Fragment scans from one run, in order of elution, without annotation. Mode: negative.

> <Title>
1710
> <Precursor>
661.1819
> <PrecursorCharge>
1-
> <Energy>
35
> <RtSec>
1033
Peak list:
629.243=100.00
471.245=62.94
585.286=44.56
643.223=22.19
513.298=12.16
567.241=11.61
601.253=7.26
619.084=7.20
453.136=4.93
569.241=4.92
//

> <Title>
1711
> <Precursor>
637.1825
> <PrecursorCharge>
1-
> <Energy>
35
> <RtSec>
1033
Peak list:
295.121=100.00
503.006=59.91
475.678=51.76
//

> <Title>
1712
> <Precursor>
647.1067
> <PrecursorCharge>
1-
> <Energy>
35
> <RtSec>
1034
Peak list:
605.329=100.00
587.290=71.68
265.058=33.50
305.069=32.93
615.183=27.56
586.201=27.37
415.259=23.12
514.342=17.74
244.992=17.15
573.399=13.82
//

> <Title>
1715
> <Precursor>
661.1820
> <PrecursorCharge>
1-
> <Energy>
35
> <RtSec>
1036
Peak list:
629.200=100.00
471.158=77.44
585.215=27.08
643.185=27.08
513.244=18.62
567.181=16.08
619.047=14.64
601.132=8.54
495.217=8.39
453.204=7.46
//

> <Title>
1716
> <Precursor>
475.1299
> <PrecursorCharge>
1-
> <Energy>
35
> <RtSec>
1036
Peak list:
388.984=100.00
342.065=37.74
377.906=30.98
134.097=30.49
372.114=26.27
457.855=21.72
432.197=19.87
383.270=18.08
320.312=16.61
386.201=13.09
//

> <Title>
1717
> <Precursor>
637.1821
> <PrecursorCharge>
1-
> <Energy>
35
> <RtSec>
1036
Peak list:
295.231=100.00
503.035=42.41
538.845=19.19
382.085=9.92
548.471=9.59
461.051=5.72
372.908=5.69
333.316=5.12
322.883=5.10
533.077=4.52
//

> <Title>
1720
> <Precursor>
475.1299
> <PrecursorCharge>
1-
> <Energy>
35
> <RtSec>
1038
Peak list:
389.158=100.00
458.064=83.74
341.902=73.54
454.428=57.23
458.890=25.42
386.331=14.53
179.009=14.21
191.160=12.95
175.025=10.32
330.112=8.26
//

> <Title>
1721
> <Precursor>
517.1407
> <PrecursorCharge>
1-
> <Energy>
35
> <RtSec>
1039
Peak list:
175.060=100.00
382.992=96.88
471.075=43.65
344.826=31.81
400.951=28.39
430.766=16.81
457.357=16.78
326.885=16.43
443.262=15.47
472.658=13.71
//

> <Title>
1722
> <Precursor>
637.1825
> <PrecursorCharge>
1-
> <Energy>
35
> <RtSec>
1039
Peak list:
295.308=100.00
444.946=38.77
357.077=37.79
541.180=35.72
601.237=28.05
464.384=22.86
503.020=20.09
499.313=17.87
533.093=10.80
//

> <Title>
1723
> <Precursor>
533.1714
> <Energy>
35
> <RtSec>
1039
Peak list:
191.076=100.00
//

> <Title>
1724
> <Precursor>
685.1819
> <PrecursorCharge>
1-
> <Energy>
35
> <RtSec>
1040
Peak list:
668.239=100.00
667.057=22.27
626.157=15.87
521.135=15.50
539.422=14.60
582.053=12.94
625.117=10.47
521.940=8.86
540.200=7.92
344.136=5.73
//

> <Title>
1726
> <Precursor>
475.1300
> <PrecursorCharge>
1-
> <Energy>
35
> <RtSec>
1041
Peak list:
370.999=100.00
456.957=88.09
412.940=70.85
385.165=34.38
431.109=27.10
341.053=24.38
299.173=18.53
384.456=15.61
346.138=13.39
434.264=13.29
//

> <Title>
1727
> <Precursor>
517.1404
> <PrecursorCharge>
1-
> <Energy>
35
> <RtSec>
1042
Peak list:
174.975=100.00
383.107=49.05
472.979=24.80
426.950=20.10
335.239=19.09
331.135=13.13
486.751=12.20
457.121=9.84
343.065=8.53
337.121=8.31
//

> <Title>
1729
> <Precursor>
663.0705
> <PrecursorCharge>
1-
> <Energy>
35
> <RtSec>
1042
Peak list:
630.201=100.00
472.206=48.54
586.226=35.03
644.236=34.42
471.090=30.86
645.202=29.13
631.151=28.22
514.447=23.50
321.083=22.28
568.105=17.42
//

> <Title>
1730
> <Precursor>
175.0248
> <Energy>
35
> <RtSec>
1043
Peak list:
114.962=100.00
71.055=7.64
112.989=7.00
130.923=4.03
85.076=3.69
101.040=3.22
//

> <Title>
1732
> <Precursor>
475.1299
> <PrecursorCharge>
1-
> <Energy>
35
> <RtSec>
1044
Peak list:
456.807=100.00
370.950=74.56
385.006=49.71
431.192=40.55
132.933=39.01
345.935=32.06
299.198=27.44
191.197=25.12
412.973=24.18
303.121=18.12
//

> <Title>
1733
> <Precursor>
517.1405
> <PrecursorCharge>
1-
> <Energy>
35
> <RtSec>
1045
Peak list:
175.047=100.00
382.996=24.38
395.250=11.35
343.221=8.95
474.421=8.80
471.172=6.01
341.069=4.94
325.055=4.08
228.979=3.75
401.057=3.75
//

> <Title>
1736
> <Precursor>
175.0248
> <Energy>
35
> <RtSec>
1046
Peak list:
114.921=100.00
71.028=7.79
113.011=7.03
85.067=5.00
130.856=4.70
//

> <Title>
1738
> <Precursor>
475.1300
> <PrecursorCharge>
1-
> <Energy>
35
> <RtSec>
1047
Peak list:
429.175=100.00
385.155=98.54
456.292=49.98
132.833=43.04
333.043=42.55
457.027=39.23
341.402=38.04
413.264=35.13
258.976=28.52
191.061=26.73
//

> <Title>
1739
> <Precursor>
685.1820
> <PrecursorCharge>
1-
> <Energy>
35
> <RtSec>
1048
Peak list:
667.076=100.00
521.239=25.54
625.263=14.70
581.220=14.59
539.202=8.64
342.909=8.53
345.194=7.49
321.156=6.13
303.041=5.95
538.419=3.01
//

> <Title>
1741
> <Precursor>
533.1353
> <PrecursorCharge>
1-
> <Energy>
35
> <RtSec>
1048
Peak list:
191.071=100.00
303.015=3.49
//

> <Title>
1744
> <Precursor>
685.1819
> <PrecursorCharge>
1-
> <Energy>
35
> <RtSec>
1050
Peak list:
667.149=100.00
521.196=33.01
581.116=18.40
625.169=17.92
343.000=11.08
539.112=6.66
363.104=5.26
303.046=4.84
345.106=4.78
320.936=3.72
//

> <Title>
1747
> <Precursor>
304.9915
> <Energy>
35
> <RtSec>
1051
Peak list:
132.947=100.00
244.989=22.44
287.134=5.83
//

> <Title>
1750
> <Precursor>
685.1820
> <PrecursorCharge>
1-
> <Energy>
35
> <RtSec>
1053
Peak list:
667.112=100.00
521.188=27.42
581.154=18.71
625.299=13.49
343.069=12.27
539.011=8.29
344.999=7.82
320.928=6.15
303.109=5.12
362.919=4.86
//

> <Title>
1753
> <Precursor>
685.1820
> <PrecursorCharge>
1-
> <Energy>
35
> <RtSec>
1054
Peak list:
668.156=100.00
667.108=48.88
626.284=19.98
522.081=15.41
582.079=11.22
581.161=9.81
538.871=8.73
521.137=7.97
345.075=7.40
344.057=7.15
//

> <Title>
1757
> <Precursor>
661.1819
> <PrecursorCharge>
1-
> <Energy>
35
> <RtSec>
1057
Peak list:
629.166=100.00
471.182=71.88
585.221=40.19
643.087=26.98
513.122=13.62
567.264=13.55
619.233=12.06
601.227=11.71
453.138=9.25
495.182=8.22
//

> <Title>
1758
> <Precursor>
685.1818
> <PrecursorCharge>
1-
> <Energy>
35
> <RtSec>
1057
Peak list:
668.218=100.00
667.195=49.17
582.195=18.16
522.208=18.09
581.217=9.66
626.218=8.67
521.335=8.37
303.149=7.00
625.255=6.57
362.774=5.78
//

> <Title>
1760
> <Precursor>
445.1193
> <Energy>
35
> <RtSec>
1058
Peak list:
427.208=100.00
268.849=69.82
398.965=66.85
340.963=55.66
354.988=51.22
358.893=36.38
381.069=22.84
207.238=21.75
174.945=21.15
133.067=19.12
//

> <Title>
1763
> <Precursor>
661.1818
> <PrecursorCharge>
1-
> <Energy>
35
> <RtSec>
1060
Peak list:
629.322=100.00
471.229=72.61
585.264=40.01
643.353=25.17
513.282=16.80
619.166=10.88
601.308=9.75
453.339=9.15
567.201=5.72
495.283=4.54
//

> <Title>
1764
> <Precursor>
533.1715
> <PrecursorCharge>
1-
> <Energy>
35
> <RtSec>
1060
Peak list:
191.045=100.00
356.912=4.78
399.102=4.68
//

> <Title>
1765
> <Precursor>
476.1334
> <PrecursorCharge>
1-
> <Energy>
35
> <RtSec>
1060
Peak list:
347.161=100.00
371.147=49.58
342.158=40.50
457.902=23.72
390.989=22.36
385.946=19.41
314.087=15.55
272.170=13.90
389.216=13.06
328.227=11.58
//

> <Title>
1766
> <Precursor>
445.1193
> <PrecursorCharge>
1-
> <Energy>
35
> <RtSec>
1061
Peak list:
347.238=100.00
427.005=55.42
341.179=37.33
398.711=30.10
269.058=29.17
313.020=25.42
133.079=19.91
381.152=17.02
415.437=11.67
355.338=10.82
//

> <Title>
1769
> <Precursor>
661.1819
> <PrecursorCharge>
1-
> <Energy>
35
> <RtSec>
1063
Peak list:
629.256=100.00
471.194=53.71
585.299=42.26
643.270=29.66
513.197=21.00
567.273=12.85
601.235=12.73
619.365=10.22
453.101=6.78
411.174=4.39
//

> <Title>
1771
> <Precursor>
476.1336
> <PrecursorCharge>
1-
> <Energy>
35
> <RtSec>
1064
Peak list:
458.216=100.00
378.289=95.46
347.075=90.87
276.809=86.13
300.165=58.69
445.757=55.27
272.878=53.22
431.955=50.83
281.796=47.83
372.252=44.21
//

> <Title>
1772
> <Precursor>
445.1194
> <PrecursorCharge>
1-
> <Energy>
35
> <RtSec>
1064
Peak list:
426.991=100.00
341.143=63.48
268.937=62.99
271.061=35.74
384.976=33.62
221.025=28.34
401.238=17.65
411.021=17.63
265.050=14.21
398.923=13.57
//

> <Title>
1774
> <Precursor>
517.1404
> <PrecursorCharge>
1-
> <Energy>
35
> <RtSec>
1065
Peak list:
175.018=100.00
340.859=9.33
345.137=6.35
203.072=5.82
452.864=5.37
268.901=5.24
401.149=4.52
383.028=4.31
458.257=4.28
343.289=3.53
//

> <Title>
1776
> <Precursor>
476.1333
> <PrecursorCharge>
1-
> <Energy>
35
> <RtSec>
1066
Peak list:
389.283=100.00
347.045=97.51
300.238=46.17
361.090=44.73
384.249=44.65
304.178=41.36
460.500=37.52
429.902=35.33
457.907=31.20
332.053=27.51
//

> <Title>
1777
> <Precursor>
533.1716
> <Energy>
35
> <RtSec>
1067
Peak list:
191.023=100.00
359.167=3.50
489.039=3.21
//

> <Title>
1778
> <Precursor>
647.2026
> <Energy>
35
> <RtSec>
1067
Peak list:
605.240=100.00
587.199=94.24
615.230=65.82
397.182=21.42
265.066=13.78
415.178=10.98
305.139=10.67
569.251=10.35
515.332=9.67
529.333=8.25
//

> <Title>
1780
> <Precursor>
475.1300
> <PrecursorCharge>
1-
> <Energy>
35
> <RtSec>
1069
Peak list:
456.845=100.00
385.122=71.39
303.199=43.21
431.007=42.21
455.006=37.28
370.799=37.16
358.787=34.06
341.423=33.18
318.026=28.44
337.054=25.54
//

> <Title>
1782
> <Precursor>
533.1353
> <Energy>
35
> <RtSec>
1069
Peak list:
191.089=100.00
339.226=3.25
//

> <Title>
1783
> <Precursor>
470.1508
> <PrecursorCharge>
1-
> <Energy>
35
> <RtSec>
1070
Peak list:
341.163=100.00
384.142=5.02
317.055=4.05
//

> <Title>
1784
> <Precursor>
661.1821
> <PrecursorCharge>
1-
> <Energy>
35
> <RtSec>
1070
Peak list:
630.303=100.00
471.288=82.52
629.361=58.69
586.249=46.04
472.305=42.41
585.435=29.35
644.275=26.32
514.244=15.00
620.269=13.62
619.266=10.54
//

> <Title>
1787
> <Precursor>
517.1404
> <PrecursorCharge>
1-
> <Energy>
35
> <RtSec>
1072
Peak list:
174.943=100.00
383.083=9.89
336.983=9.18
319.239=8.47
343.152=6.71
457.172=6.29
413.198=5.49
418.775=5.22
304.868=4.21
430.271=3.53
//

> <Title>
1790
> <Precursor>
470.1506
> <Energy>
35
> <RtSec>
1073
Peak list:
341.194=100.00
384.191=9.26
407.298=4.66
372.189=3.41
//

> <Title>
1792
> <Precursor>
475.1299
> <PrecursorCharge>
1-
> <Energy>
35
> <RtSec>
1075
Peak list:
385.118=100.00
456.792=51.81
341.302=49.71
413.092=39.77
299.083=39.33
245.286=33.42
133.034=25.34
302.836=23.99
403.059=18.54
351.350=14.50
//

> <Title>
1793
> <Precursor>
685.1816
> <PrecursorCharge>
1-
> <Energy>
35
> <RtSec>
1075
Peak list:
667.071=100.00
521.198=20.43
581.247=16.04
625.238=15.60
539.137=11.11
303.071=6.20
345.116=5.88
321.072=4.32
342.816=3.59
//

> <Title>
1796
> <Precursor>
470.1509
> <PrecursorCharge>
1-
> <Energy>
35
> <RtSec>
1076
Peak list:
341.182=100.00
398.340=3.20
384.072=3.13
//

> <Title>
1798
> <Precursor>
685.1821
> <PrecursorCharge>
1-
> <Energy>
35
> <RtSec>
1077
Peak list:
667.205=100.00
521.223=29.10
625.207=17.49
581.278=14.42
538.999=7.34
303.136=6.05
363.005=4.83
345.030=4.47
320.923=3.93
342.983=3.71
//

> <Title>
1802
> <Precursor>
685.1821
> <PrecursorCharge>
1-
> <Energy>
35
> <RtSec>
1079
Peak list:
668.224=100.00
667.294=38.33
522.114=19.67
521.215=17.69
626.340=14.11
582.215=10.26
303.231=9.94
581.209=9.68
514.320=4.97
540.168=4.97
//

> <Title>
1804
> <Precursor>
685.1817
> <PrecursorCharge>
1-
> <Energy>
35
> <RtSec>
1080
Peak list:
667.108=100.00
625.267=23.94
521.157=22.68
581.191=20.13
539.006=8.47
344.936=8.06
320.974=6.99
303.091=5.12
343.033=3.56
//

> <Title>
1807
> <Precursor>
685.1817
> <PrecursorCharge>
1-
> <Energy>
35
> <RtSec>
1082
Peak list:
668.199=100.00
667.140=32.10
582.249=30.59
626.187=25.54
522.174=20.75
303.039=15.55
521.077=13.55
343.785=12.38
581.268=10.14
540.034=7.89
//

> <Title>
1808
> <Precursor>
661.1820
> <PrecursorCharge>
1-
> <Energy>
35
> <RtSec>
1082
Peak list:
630.106=100.00
644.141=51.76
586.305=40.33
472.155=39.53
471.182=34.99
620.346=15.37
568.226=11.86
588.169=8.20
514.321=6.43
585.349=5.83
//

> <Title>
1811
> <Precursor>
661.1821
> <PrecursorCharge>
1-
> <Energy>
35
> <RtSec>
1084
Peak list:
629.311=100.00
471.236=59.28
643.281=34.99
585.146=32.32
513.254=15.38
567.152=15.27
601.149=11.95
619.266=10.11
453.200=7.82
495.200=3.76
//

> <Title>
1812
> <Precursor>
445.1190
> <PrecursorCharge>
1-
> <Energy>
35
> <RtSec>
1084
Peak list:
347.083=100.00
175.105=92.24
398.977=71.83
379.255=64.36
427.219=62.26
151.032=59.13
384.994=52.73
313.708=51.81
269.047=47.05
311.088=42.24
//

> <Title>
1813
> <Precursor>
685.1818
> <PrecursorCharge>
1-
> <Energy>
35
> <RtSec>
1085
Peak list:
668.187=100.00
667.147=21.00
581.004=15.19
582.158=15.04
521.083=13.59
522.277=10.66
626.299=10.24
303.064=8.86
345.117=6.54
625.395=5.34
//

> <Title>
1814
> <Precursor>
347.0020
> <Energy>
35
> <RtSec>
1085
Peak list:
174.974=100.00
132.988=15.55
286.957=6.48
191.018=6.16
//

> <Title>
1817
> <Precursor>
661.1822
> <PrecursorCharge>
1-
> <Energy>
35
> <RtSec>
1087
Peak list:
629.209=100.00
471.168=66.94
643.280=30.00
585.242=29.64
513.318=14.78
567.273=13.28
601.197=10.55
453.124=10.27
619.252=8.61
611.199=4.82
//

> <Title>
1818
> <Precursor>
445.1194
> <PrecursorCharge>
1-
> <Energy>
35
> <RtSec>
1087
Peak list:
398.917=100.00
341.195=49.37
385.003=45.48
426.924=24.48
356.787=21.45
317.101=20.24
269.216=20.19
325.317=19.31
358.769=17.04
302.764=16.54
//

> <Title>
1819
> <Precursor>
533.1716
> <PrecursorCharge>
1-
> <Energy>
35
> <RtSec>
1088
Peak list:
190.989=100.00
356.959=6.05
399.039=4.79
415.747=3.76
487.490=3.56
//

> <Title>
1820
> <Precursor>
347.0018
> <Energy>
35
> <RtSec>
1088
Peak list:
174.959=100.00
286.987=11.60
133.006=11.42
191.005=4.53
301.055=4.21
//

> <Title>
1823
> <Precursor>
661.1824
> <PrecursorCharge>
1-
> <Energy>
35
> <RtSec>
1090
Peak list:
629.154=100.00
471.255=64.94
585.327=31.03
643.247=26.27
567.278=15.52
513.247=14.38
619.126=10.57
453.156=7.10
601.292=6.98
393.101=4.98
//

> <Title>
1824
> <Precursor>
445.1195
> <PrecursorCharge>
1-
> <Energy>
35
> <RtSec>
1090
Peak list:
269.027=100.00
426.894=95.90
382.935=62.06
398.738=59.47
347.224=53.86
341.354=46.75
356.002=46.66
385.296=45.61
311.030=44.12
380.973=40.36
//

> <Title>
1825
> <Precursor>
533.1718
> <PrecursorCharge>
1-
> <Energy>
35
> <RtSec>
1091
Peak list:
191.124=100.00
356.960=8.14
514.989=4.50
487.151=3.27
//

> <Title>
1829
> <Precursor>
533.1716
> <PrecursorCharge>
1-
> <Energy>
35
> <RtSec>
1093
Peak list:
191.098=100.00
357.439=3.98
514.971=3.77
497.078=3.69
473.115=3.08
//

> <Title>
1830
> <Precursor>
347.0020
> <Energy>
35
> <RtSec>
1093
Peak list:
175.060=100.00
133.054=10.33
287.031=7.82
191.031=4.95
115.013=4.58
328.968=3.38
//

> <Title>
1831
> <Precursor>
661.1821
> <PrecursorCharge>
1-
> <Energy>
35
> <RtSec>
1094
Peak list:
630.310=100.00
472.275=40.38
586.202=38.28
585.090=27.71
471.239=22.49
629.389=20.09
644.270=17.16
514.149=14.14
513.182=13.21
602.352=11.83
//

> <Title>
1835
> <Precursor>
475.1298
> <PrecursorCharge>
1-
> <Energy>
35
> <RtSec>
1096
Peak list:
385.167=100.00
428.900=85.01
299.058=60.30
303.125=53.22
358.022=29.15
341.100=27.42
457.206=25.66
370.900=20.64
258.178=18.43
294.902=16.64
//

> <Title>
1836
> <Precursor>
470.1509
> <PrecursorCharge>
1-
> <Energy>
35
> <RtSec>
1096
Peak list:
341.207=100.00
308.074=3.52
452.147=3.23
//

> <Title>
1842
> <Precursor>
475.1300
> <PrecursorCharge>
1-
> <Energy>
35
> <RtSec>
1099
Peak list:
457.099=100.00
298.990=55.42
385.406=53.96
346.178=51.46
341.243=37.57
323.865=32.08
429.218=29.61
347.088=24.01
430.735=22.55
148.828=18.51
//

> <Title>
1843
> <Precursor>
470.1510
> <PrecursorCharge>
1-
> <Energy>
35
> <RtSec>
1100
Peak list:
341.139=100.00
//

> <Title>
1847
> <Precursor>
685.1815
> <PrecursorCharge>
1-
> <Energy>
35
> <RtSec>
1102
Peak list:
667.094=100.00
625.218=18.91
581.150=18.46
521.146=17.35
539.099=8.58
321.061=7.06
303.014=6.81
363.055=5.52
345.180=5.17
//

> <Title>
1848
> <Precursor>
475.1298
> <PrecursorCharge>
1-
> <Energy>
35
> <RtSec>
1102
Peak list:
385.176=100.00
457.209=92.72
328.824=76.22
341.136=46.58
428.949=33.08
370.911=30.44
337.049=26.68
190.997=24.40
277.253=23.99
261.286=21.84
//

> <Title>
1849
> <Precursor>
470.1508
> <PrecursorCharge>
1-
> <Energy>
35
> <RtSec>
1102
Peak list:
341.071=100.00
179.133=3.02
308.301=3.01
//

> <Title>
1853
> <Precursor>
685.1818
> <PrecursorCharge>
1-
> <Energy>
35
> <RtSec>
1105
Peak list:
667.125=100.00
521.126=22.85
625.248=18.15
581.241=13.64
539.093=7.79
345.091=5.35
321.088=5.27
303.074=4.37
363.111=3.15
//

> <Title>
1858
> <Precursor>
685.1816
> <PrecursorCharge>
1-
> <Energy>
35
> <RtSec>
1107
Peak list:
667.071=100.00
521.178=23.24
581.269=19.20
625.136=14.72
321.160=6.76
362.996=6.70
538.994=5.73
345.209=5.67
//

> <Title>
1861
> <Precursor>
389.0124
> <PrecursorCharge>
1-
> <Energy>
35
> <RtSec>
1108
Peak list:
174.947=100.00
343.223=11.65
342.145=11.57
191.090=7.50
371.035=3.42
115.050=3.03
//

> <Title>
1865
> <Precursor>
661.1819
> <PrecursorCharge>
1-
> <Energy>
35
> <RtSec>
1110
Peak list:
629.274=100.00
471.237=57.42
585.229=37.11
643.149=24.13
513.187=21.26
601.217=13.93
567.235=12.30
619.225=8.31
453.205=7.98
411.206=5.82
//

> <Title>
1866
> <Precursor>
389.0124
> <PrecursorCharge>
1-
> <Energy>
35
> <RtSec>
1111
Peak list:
175.015=100.00
343.066=11.90
342.205=8.31
190.972=6.35
212.978=3.56
115.051=3.38
370.980=3.31
//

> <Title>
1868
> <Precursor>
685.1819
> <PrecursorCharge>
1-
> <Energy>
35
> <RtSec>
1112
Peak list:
668.163=100.00
667.409=51.12
582.235=29.83
522.238=16.52
521.205=16.28
625.270=15.91
321.094=10.31
540.065=9.99
581.222=7.40
304.371=7.35
//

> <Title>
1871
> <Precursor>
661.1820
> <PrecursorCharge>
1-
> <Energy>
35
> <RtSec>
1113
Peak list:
629.153=100.00
471.214=65.43
585.229=39.72
643.194=27.69
513.071=17.93
601.213=14.99
567.205=14.58
619.212=10.97
453.097=10.08
495.211=7.31
//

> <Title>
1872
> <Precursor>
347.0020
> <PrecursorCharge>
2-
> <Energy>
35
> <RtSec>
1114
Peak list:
174.961=100.00
133.039=12.57
286.950=6.96
114.797=3.66
190.984=3.55
//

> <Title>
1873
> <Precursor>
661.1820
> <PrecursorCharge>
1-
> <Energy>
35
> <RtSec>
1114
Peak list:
630.286=100.00
472.243=46.68
629.191=29.66
471.214=28.42
644.298=24.89
586.301=24.37
514.286=14.73
620.414=10.75
585.641=10.03
496.023=8.63
//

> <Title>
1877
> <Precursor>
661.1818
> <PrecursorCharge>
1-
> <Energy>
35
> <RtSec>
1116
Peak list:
629.184=100.00
471.241=73.63
585.272=47.14
643.160=35.99
513.248=23.60
567.278=21.37
601.283=14.34
619.321=13.68
453.119=7.77
495.204=6.32
//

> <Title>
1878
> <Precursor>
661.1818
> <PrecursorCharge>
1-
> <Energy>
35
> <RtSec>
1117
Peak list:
630.248=100.00
629.241=57.23
471.187=49.41
472.294=37.11
586.198=30.93
585.439=24.24
514.418=20.02
568.426=18.26
644.166=16.42
643.280=11.44
//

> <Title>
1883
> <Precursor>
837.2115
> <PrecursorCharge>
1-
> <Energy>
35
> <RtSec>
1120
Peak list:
777.334=100.00
671.311=58.89
706.563=52.05
739.452=48.32
806.494=47.05
807.485=44.92
660.917=31.35
//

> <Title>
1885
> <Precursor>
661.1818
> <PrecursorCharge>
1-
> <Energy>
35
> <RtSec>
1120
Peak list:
630.312=100.00
472.223=64.50
629.532=46.83
471.079=39.04
644.046=38.99
586.352=36.40
620.258=12.50
514.168=9.72
585.246=6.79
568.246=6.41
//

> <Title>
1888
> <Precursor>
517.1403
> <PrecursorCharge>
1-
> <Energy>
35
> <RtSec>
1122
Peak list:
175.097=100.00
386.966=11.99
498.989=8.56
343.127=7.87
388.652=7.80
443.939=7.34
498.246=5.38
341.101=4.33
375.260=3.25
383.046=3.24
//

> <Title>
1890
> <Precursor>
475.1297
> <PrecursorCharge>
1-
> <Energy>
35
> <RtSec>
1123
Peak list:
385.060=100.00
457.077=43.85
343.172=34.35
345.155=31.13
443.393=27.03
429.087=24.07
358.952=18.59
191.010=16.31
169.105=13.70
230.817=13.67
//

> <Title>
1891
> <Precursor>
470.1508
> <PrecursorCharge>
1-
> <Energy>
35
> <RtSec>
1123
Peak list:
341.232=100.00
425.048=55.22
386.989=20.41
342.170=19.42
411.272=10.38
453.164=9.85
175.082=8.36
383.295=7.14
440.815=4.93
308.098=4.05
//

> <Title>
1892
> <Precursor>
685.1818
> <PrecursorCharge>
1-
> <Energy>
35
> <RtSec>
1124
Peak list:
668.185=100.00
667.027=21.79
522.245=11.90
521.324=11.44
582.232=9.34
581.046=8.59
626.268=8.25
363.180=5.95
321.256=3.93
625.256=3.63
//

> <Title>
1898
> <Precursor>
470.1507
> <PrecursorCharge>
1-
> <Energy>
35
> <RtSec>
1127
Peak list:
341.112=100.00
425.031=29.03
295.183=14.88
342.208=14.15
373.247=4.86
386.815=4.14
262.861=3.81
377.185=3.72
191.107=3.33
//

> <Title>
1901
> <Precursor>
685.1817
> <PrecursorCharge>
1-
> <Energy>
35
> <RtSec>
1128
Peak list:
667.142=100.00
521.138=20.14
581.229=19.76
625.152=18.96
539.045=8.99
321.054=5.77
363.061=5.57
303.154=5.32
345.011=4.43
//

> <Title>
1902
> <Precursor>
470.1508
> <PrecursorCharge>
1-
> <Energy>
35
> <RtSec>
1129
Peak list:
341.151=100.00
308.223=8.84
//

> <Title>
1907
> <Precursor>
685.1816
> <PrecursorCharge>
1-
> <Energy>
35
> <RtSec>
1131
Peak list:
667.186=100.00
521.195=28.27
625.098=22.36
581.228=18.98
303.080=9.23
539.027=7.94
321.215=6.31
345.135=4.13
//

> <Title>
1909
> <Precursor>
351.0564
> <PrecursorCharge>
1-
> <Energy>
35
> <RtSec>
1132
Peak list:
174.952=100.00
289.090=23.82
334.257=20.95
307.033=20.69
291.014=14.82
308.369=13.11
305.086=13.00
247.220=11.84
322.307=8.22
332.734=8.00
//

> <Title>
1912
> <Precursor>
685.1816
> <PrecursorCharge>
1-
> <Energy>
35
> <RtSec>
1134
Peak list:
667.186=100.00
581.196=24.19
625.178=21.70
521.216=20.69
666.585=10.95
539.157=10.85
344.865=7.31
321.011=5.33
303.073=4.38
363.172=3.47
//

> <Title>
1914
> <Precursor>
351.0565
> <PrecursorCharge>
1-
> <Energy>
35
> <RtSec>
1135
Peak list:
174.997=100.00
334.228=20.53
333.099=17.44
126.881=14.49
305.064=12.96
307.179=9.89
291.006=7.37
267.230=7.15
322.846=6.41
223.014=6.04
//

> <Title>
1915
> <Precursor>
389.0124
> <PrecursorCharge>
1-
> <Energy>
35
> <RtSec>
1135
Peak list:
175.053=100.00
343.051=11.55
342.082=6.87
213.022=5.97
191.030=4.32
370.892=3.36
//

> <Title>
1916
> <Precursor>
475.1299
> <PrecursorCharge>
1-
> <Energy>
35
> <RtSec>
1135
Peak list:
385.174=100.00
457.098=50.63
132.933=43.04
184.970=38.60
415.189=36.62
431.250=34.28
345.107=31.30
269.294=25.22
329.182=23.82
395.146=23.72
//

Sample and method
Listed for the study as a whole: Petroselinum crispum, blank sample
MS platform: LTQ-FT (Thermo Fisher Scientific)
Run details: cultivar: Paramount; tissue: shoot; treatment: greenhouse grown, 34S labeled
Study: LC-MS analysis of parsley
Repository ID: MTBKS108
